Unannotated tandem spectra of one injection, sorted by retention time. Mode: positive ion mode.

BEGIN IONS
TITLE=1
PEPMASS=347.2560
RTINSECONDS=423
117.062 36
118.069 85
130.070 35
132.085 297
133.089 25
134.099 27
144.085 112
145.092 73
146.100 32
158.102 143
159.108 95
174.133 999
175.136 115
317.209 95
331.225 22
347.256 122
END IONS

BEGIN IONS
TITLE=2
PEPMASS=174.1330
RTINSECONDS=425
89.042 36
91.057 185
103.059 48
106.069 76
115.057 175
116.062 30
117.060 412
118.068 174
127.060 96
128.052 38
130.070 444
131.074 118
132.084 183
141.072 37
143.077 261
144.085 999
145.091 87
146.096 31
157.093 41
158.102 441
159.106 104
174.132 40
END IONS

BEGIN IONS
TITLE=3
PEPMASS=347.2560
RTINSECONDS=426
117.060 33
118.069 88
130.068 30
131.076 26
132.085 261
133.089 22
134.098 24
144.085 96
145.092 60
146.101 32
158.100 95
159.108 89
174.132 999
175.135 106
317.209 70
331.225 22
347.259 83
END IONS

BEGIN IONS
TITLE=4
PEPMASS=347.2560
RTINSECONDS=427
117.061 39
118.068 58
130.072 32
132.085 230
133.090 20
134.101 32
144.086 102
145.092 81
158.101 128
159.108 91
174.133 999
175.137 70
317.208 85
331.226 27
347.260 93
END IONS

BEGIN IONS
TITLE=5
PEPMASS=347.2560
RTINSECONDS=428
117.059 23
118.068 77
130.066 51
132.085 323
134.101 34
144.085 110
145.092 89
146.101 26
158.101 136
159.107 104
174.132 999
175.136 100
317.207 58
331.218 29
347.253 113
END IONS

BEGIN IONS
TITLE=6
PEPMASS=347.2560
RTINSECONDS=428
91.057 30
115.056 23
117.059 44
118.070 54
130.068 41
131.073 23
132.086 279
133.088 31
134.101 45
144.085 132
145.095 74
146.100 25
158.101 155
159.108 88
174.132 999
175.136 51
219.100 23
317.210 60
318.208 20
332.227 26
347.257 161
END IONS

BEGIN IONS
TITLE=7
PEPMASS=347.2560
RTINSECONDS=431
105.074 38
109.106 43
115.064 68
117.058 54
118.066 62
120.087 32
120.878 78
130.072 41
132.084 330
144.086 83
145.092 59
146.094 72
157.103 45
158.102 125
159.108 155
171.102 47
174.133 999
175.135 108
220.106 26
272.129 36
291.132 77
317.213 161
END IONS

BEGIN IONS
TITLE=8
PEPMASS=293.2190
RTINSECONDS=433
67.058 147
69.073 120
77.042 327
79.057 479
81.037 531
81.073 373
83.054 129
91.057 999
92.063 121
93.073 433
95.053 391
95.089 718
105.074 379
107.054 636
107.089 287
117.074 377
119.090 130
121.069 126
123.084 264
131.090 189
135.086 117
141.074 171
END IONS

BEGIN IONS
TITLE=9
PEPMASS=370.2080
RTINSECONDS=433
93.039 23
121.033 86
149.028 999
150.032 60
210.060 25
211.068 63
212.075 213
238.057 242
239.063 58
240.072 166
250.090 36
END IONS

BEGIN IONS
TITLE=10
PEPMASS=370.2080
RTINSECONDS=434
93.036 29
121.032 86
149.028 999
150.029 71
154.072 22
183.069 27
210.064 23
211.067 81
212.075 158
213.082 27
238.056 229
239.061 76
240.072 129
268.103 25
END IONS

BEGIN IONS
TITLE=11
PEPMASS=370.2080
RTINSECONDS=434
93.038 26
110.062 27
121.033 101
136.045 23
149.028 999
150.031 92
153.077 25
154.069 21
155.077 23
194.068 24
198.062 38
211.073 24
212.078 99
222.059 21
223.048 32
238.057 274
239.061 33
240.072 112
241.073 38
250.093 32
END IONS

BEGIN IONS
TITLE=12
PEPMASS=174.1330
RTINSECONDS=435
77.043 96
90.047 48
91.058 534
103.059 69
105.076 48
106.070 96
115.058 233
116.059 128
117.060 520
118.068 380
127.058 115
128.057 93
130.069 713
131.076 223
132.084 192
141.073 66
143.077 337
144.084 999
145.089 274
158.101 505
159.098 158
159.115 127
END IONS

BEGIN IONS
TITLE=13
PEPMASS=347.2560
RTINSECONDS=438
117.062 44
118.069 73
130.069 25
131.079 25
132.085 276
133.089 26
134.100 21
144.085 120
145.093 74
158.101 119
159.108 90
174.133 999
175.136 119
317.209 84
331.226 25
347.257 103
END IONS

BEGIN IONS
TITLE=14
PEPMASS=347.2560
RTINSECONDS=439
117.062 42
118.069 61
130.067 21
131.079 22
132.085 291
133.089 24
144.086 84
145.092 78
146.100 26
158.101 111
159.108 89
174.133 999
175.136 90
317.209 74
331.226 27
347.255 83
END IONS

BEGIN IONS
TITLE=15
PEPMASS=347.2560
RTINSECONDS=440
106.068 20
117.062 34
118.069 82
130.070 20
132.085 282
134.101 32
144.084 97
145.093 61
158.101 111
159.108 81
174.133 999
175.136 93
317.209 84
331.220 27
347.255 101
END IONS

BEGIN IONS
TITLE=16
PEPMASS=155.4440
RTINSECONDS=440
88.026 122
90.049 52
91.059 302
102.050 190
113.044 66
115.058 999
115.897 129
116.058 563
117.060 289
127.054 113
128.064 174
129.076 56
130.069 56
140.051 52
142.071 56
143.075 516
144.082 227
145.071 59
END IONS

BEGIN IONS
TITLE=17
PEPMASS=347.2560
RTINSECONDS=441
117.060 43
118.069 103
130.068 25
132.084 290
134.099 23
144.086 92
145.094 52
146.098 28
158.101 88
159.107 64
174.133 999
175.136 102
317.208 60
331.221 42
332.223 23
347.256 97
END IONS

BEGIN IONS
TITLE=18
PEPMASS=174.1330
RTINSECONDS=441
77.045 94
89.042 68
91.057 406
92.059 70
103.057 68
106.069 124
115.060 133
117.063 458
118.068 193
119.078 58
127.057 110
128.052 64
128.065 56
130.068 375
131.075 117
132.084 147
142.079 52
143.077 205
144.085 999
145.089 85
158.100 339
159.109 72
END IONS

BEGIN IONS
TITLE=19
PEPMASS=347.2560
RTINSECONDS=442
106.069 39
115.059 23
117.062 29
118.065 72
130.068 26
131.077 28
132.085 266
133.088 22
135.103 22
144.087 81
145.091 62
146.098 20
155.878 24
158.101 189
159.108 122
174.133 999
175.136 124
301.176 25
303.193 22
317.204 73
331.222 22
347.252 78
END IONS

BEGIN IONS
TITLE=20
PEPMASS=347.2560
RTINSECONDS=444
106.068 52
115.053 27
117.061 39
118.068 106
130.073 27
132.085 229
133.089 72
134.101 42
144.085 141
145.091 65
146.092 20
158.103 114
159.109 110
174.133 999
175.137 135
192.129 38
219.095 21
301.173 27
317.207 162
END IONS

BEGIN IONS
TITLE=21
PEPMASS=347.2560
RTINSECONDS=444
79.059 26
91.058 108
107.086 36
117.062 87
118.073 36
132.084 403
134.095 37
144.085 128
145.092 29
145.107 45
157.108 35
158.102 175
159.107 51
172.119 50
174.132 999
175.135 121
259.126 56
268.099 30
301.172 29
317.211 145
318.214 43
347.251 77
END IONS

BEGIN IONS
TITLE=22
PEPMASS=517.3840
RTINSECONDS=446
118.080 11
144.088 6
174.133 107
319.223 11
517.381 999
END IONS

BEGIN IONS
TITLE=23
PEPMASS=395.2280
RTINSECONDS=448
88.025 67
91.058 50
93.074 88
100.086 33
107.084 37
119.084 38
121.072 207
133.105 61
150.142 64
158.099 50
161.096 51
168.010 55
175.082 233
177.111 59
177.134 503
178.138 60
179.133 72
191.111 885
192.117 275
237.229 81
296.857 38
395.229 999
END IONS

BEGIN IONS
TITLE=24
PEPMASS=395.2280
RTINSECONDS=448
119.060 64
119.089 224
120.089 87
121.069 309
134.109 209
135.083 74
137.100 97
147.085 80
149.137 109
160.116 91
163.122 75
175.080 422
176.076 98
177.131 915
191.113 944
192.118 207
212.892 66
218.152 60
277.172 57
310.192 94
387.293 63
395.229 999
END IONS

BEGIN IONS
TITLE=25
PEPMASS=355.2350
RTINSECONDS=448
91.057 112
103.060 51
105.074 107
107.091 68
116.058 100
119.053 132
119.089 247
121.069 243
121.104 47
122.077 73
133.105 92
135.086 141
137.101 173
147.051 154
147.083 78
149.064 59
149.138 61
175.080 489
177.133 657
178.138 96
191.112 999
192.117 79
END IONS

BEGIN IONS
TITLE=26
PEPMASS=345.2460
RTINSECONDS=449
79.057 74
88.078 113
95.090 67
118.068 167
130.072 126
132.087 151
133.085 81
135.049 87
143.091 81
144.088 77
145.091 74
158.089 60
159.114 87
171.101 121
174.130 999
175.137 181
235.146 62
240.236 67
276.920 132
288.285 93
308.089 70
317.206 107
END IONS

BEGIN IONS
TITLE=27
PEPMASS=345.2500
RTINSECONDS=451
91.062 82
95.089 96
106.089 248
107.053 71
117.060 79
121.059 65
130.069 67
132.085 189
135.049 85
144.085 79
145.091 103
146.077 85
158.079 123
158.095 99
158.105 129
163.042 217
173.160 68
174.132 999
175.136 120
209.135 67
276.911 68
317.202 128
END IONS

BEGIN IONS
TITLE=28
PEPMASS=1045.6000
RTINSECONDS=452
127.074 5
419.231 6
507.279 7
595.339 14
1045.603 999
END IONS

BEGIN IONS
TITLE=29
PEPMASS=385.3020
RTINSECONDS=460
91.057 16
97.107 16
114.098 44
114.134 25
116.059 16
144.079 42
158.094 81
193.887 19
198.134 38
199.143 112
204.131 40
214.164 102
217.053 17
236.251 16
286.283 24
287.861 28
292.188 35
308.100 19
316.196 21
356.225 20
357.240 124
385.301 999
END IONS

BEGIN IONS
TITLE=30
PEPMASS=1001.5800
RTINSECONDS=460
199.097 6
214.123 6
243.127 8
271.160 7
287.153 9
331.173 7
463.262 7
551.312 9
1001.576 999
END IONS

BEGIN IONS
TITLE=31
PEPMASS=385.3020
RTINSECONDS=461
98.991 37
109.099 58
125.105 40
146.096 132
147.069 37
166.112 43
173.129 44
191.085 32
198.139 32
199.138 71
214.168 57
256.137 62
256.216 36
273.721 31
288.144 33
315.198 34
341.200 31
356.245 40
357.241 115
372.265 94
373.248 39
385.301 999
END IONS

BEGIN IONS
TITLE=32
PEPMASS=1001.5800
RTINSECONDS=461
199.100 8
200.108 6
243.127 5
271.160 8
287.155 10
331.182 6
375.210 6
419.235 5
463.260 6
551.311 6
567.314 8
1001.577 999
END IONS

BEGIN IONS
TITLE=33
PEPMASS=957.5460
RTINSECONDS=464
199.099 8
214.125 8
243.128 14
287.153 14
331.178 11
347.176 5
419.233 9
507.288 17
523.284 8
957.549 999
END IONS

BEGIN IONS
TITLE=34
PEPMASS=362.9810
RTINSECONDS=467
59.993 39
88.025 999
89.029 84
90.021 238
116.057 943
117.059 280
118.053 207
119.055 29
END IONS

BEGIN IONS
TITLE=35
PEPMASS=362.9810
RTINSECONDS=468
59.994 62
61.987 27
88.025 841
89.027 87
90.021 171
116.056 999
117.060 147
118.054 193
END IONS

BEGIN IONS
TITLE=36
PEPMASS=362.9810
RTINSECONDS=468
59.993 56
72.086 29
88.025 800
89.027 123
90.021 268
91.020 31
116.056 999
117.059 305
118.054 346
232.974 21
END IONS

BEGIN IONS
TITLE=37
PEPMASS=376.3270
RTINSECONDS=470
95.090 177
105.076 99
118.071 95
158.098 999
167.995 118
171.981 112
174.134 103
177.040 72
185.124 116
187.046 105
189.833 78
200.149 148
200.218 236
206.091 190
239.165 152
272.137 89
301.172 348
315.201 95
331.220 360
331.251 188
332.230 175
335.195 78
END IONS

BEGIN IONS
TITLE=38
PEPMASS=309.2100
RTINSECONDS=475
77.042 89
91.060 180
105.074 105
107.053 329
118.058 90
118.082 106
119.092 133
133.107 58
135.046 999
136.050 160
146.076 161
161.102 474
162.105 99
171.063 102
192.873 62
208.894 83
209.878 365
210.886 117
211.878 137
227.889 218
228.896 94
250.913 92
END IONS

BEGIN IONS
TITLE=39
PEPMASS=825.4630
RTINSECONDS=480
111.044 12
112.050 8
139.082 8
142.064 11
155.073 12
156.079 14
170.097 9
186.090 19
199.099 39
200.104 10
215.096 13
243.125 23
271.158 19
287.153 31
303.151 6
315.182 7
347.179 10
365.207 9
375.206 26
391.200 16
425.221 31
825.469 999
END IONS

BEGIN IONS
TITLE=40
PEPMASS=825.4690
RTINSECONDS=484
155.074 18
156.080 19
199.099 59
200.108 17
213.116 17
243.130 20
271.162 21
274.137 19
281.142 41
287.151 37
365.204 183
375.213 26
425.223 840
825.469 999
END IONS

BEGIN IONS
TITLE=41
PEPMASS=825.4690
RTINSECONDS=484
141.060 16
142.064 15
155.075 20
156.079 17
171.068 16
183.105 21
186.089 37
199.098 40
200.109 18
215.101 28
243.132 15
271.159 50
281.142 41
287.153 39
365.199 103
375.199 18
391.201 44
392.198 29
425.223 536
426.223 30
568.286 16
825.469 999
END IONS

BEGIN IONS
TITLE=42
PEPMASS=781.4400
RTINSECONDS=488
111.049 13
127.040 11
142.055 11
142.065 23
155.073 35
156.079 16
170.096 17
171.067 43
184.111 17
186.092 27
199.100 34
200.106 16
214.124 24
215.094 11
243.126 46
273.141 12
315.177 13
331.173 32
336.722 17
347.169 31
676.390 13
781.442 999
END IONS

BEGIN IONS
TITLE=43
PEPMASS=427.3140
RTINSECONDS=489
65.042 125
81.075 201
88.025 387
91.057 207
95.096 125
100.079 123
116.056 180
121.101 123
123.125 152
135.120 222
145.096 131
147.120 285
163.167 105
170.097 105
179.149 105
199.143 139
207.192 220
215.184 102
330.250 105
355.230 160
370.250 309
427.315 999
END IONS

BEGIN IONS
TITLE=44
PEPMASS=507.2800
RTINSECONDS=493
121.108 36
131.088 26
132.086 37
148.025 28
160.119 32
174.135 49
187.136 42
201.173 49
209.168 26
211.117 34
211.165 41
214.173 46
224.077 49
227.040 242
227.077 40
231.195 31
311.172 31
340.245 28
341.146 47
401.292 31
500.869 61
507.285 999
END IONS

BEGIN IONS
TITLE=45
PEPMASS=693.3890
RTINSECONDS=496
111.044 14
112.052 30
127.042 35
139.077 20
140.085 12
142.065 77
155.073 102
156.081 15
171.066 82
199.102 23
200.102 21
201.103 16
215.097 15
243.129 34
259.124 25
287.158 15
417.229 13
428.226 17
497.251 13
589.317 14
647.512 19
693.390 999
END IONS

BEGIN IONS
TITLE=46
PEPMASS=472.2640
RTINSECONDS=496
59.998 25
61.988 30
88.026 813
89.024 24
90.022 25
116.056 999
117.061 33
118.052 39
135.085 26
148.030 283
263.164 21
END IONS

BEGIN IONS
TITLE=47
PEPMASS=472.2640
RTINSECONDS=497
59.995 83
88.026 901
95.092 22
116.057 999
117.060 83
118.051 24
121.068 25
148.029 258
264.178 21
END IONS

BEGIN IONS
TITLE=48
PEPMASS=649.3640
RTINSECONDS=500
98.037 75
111.046 133
112.053 40
125.063 51
127.039 131
142.063 21
155.070 19
156.076 66
186.089 72
199.100 57
215.097 40
243.129 31
350.158 19
368.158 19
413.199 20
414.212 20
428.216 40
428.234 20
453.230 31
529.267 44
545.294 51
649.361 999
END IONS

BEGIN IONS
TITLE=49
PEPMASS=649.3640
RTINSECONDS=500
98.037 40
111.036 46
111.045 159
112.050 38
116.060 19
127.041 148
142.061 51
156.081 79
171.069 44
186.089 27
199.096 46
215.095 108
243.135 20
270.283 31
370.912 39
382.196 17
395.192 16
428.217 46
529.265 38
544.301 17
562.855 21
649.361 999
END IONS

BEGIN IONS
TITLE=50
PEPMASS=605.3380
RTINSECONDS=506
79.098 54
112.058 190
142.066 171
168.002 82
172.084 50
199.154 87
226.135 65
242.049 49
252.160 122
313.147 62
338.215 62
353.237 72
409.208 111
411.170 49
413.194 121
419.369 98
497.741 57
500.260 147
501.266 177
557.320 95
599.397 60
605.339 999
END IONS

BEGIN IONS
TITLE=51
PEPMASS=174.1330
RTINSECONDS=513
77.041 129
79.057 61
89.040 182
90.048 191
91.057 162
92.056 75
107.092 79
115.054 337
117.065 372
118.069 136
128.060 57
130.067 366
131.076 230
132.083 213
132.092 75
139.040 64
143.078 232
144.087 999
145.083 57
156.093 57
158.100 478
159.095 90
END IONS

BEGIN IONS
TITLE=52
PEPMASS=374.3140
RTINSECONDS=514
122.976 84
135.989 64
158.103 58
174.095 78
174.133 200
179.098 60
188.916 73
192.128 64
202.087 186
204.834 60
205.887 91
209.977 113
215.130 82
219.945 62
230.156 69
253.103 104
259.097 75
315.177 58
335.356 67
344.182 69
367.161 222
374.311 999
END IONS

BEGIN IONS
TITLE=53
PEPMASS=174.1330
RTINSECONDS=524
77.042 91
89.042 118
91.058 199
103.059 90
105.075 72
106.070 89
115.061 187
116.062 89
117.062 500
118.069 398
127.059 121
128.055 113
130.071 312
131.075 125
132.078 119
132.090 94
141.073 156
143.079 184
144.086 999
145.091 184
158.101 567
159.103 173
END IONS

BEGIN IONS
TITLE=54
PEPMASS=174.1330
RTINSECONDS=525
77.042 188
90.047 152
91.058 725
102.044 140
105.073 81
106.068 230
115.058 95
117.062 278
118.068 256
119.088 117
130.068 739
131.075 172
132.083 72
133.081 102
141.071 82
142.072 93
143.078 712
144.085 999
146.102 81
157.086 158
158.101 738
159.108 202
END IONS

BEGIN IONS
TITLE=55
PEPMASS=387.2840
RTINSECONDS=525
157.092 40
158.101 58
171.108 25
184.118 178
185.123 41
198.135 340
199.141 999
200.144 118
214.165 503
215.169 72
315.194 49
329.216 37
341.210 96
342.214 144
343.219 66
355.224 196
356.232 191
357.240 747
358.246 175
371.255 300
372.264 124
387.290 205
END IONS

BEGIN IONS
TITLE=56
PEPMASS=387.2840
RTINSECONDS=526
158.098 39
171.109 32
184.115 158
185.126 37
198.134 407
199.141 999
200.145 103
214.165 492
215.168 65
315.187 53
329.207 76
341.209 116
342.214 189
343.220 76
355.223 177
356.233 242
357.241 722
358.245 131
371.254 304
372.263 182
373.268 31
387.288 273
END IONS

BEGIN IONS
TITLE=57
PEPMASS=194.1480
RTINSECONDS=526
89.043 106
91.058 132
115.058 350
117.062 688
118.069 115
130.069 979
131.076 363
132.084 157
142.071 145
143.077 999
144.085 630
145.091 116
156.085 480
157.092 415
158.101 933
159.106 103
168.086 160
170.102 447
171.107 270
172.117 182
184.118 724
185.124 249
END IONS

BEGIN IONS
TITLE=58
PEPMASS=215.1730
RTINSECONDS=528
115.058 181
116.063 125
117.061 625
130.069 670
131.078 548
132.086 121
143.077 759
144.084 847
145.091 129
156.086 442
157.092 316
158.101 999
159.106 124
170.101 456
171.108 297
172.117 345
184.117 903
185.125 434
186.130 146
198.134 426
199.143 193
200.146 322
END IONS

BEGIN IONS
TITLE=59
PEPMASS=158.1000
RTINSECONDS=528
89.041 125
91.059 166
101.045 50
104.062 75
115.059 999
116.058 129
116.068 230
117.062 209
118.061 50
126.039 55
127.057 42
128.063 179
129.077 46
130.065 122
139.055 72
141.060 40
142.069 220
143.077 994
144.083 166
154.077 35
156.089 171
158.100 285
END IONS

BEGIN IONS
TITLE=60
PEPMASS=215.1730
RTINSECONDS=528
115.059 154
116.065 97
117.062 376
118.069 144
130.070 573
131.077 431
132.086 139
143.077 590
144.085 567
156.084 320
157.093 309
158.101 999
159.106 134
168.085 119
170.101 410
171.109 227
172.116 275
184.118 777
185.122 353
198.132 266
199.137 111
200.148 451
END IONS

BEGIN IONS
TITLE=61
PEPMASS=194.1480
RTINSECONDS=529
91.057 105
115.058 340
116.063 119
117.062 581
118.068 158
129.070 107
130.069 999
131.077 405
132.084 158
142.071 159
143.077 999
144.085 684
145.090 111
156.086 434
157.093 302
158.101 889
168.086 121
170.101 394
171.107 151
172.116 189
184.118 767
185.124 232
END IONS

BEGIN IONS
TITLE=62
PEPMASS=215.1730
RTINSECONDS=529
115.059 170
117.061 413
118.067 122
130.070 491
131.076 478
132.086 129
142.070 120
143.077 608
144.085 698
156.086 329
157.095 251
158.102 999
159.105 204
168.085 145
170.103 417
171.107 243
172.116 384
184.117 614
185.123 329
198.133 246
199.141 147
200.148 408
END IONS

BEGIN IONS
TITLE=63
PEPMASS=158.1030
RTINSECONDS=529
89.027 21
89.044 94
91.053 70
101.038 63
112.871 52
115.056 999
115.137 27
116.067 135
117.059 29
117.068 178
118.067 52
120.004 67
128.063 64
129.068 176
130.070 110
139.055 33
141.080 43
142.069 55
142.080 21
143.076 653
144.080 82
156.085 51
END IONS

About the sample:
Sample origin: Gaeumannomyces graminis
MS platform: Xevo G2 Q-Tof
Preparation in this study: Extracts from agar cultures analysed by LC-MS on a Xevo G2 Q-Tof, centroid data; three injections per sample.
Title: Cocultivos B. velezensis contra patogenos B. glumae, G. graminis y R. solani
Tags: coculture
Repository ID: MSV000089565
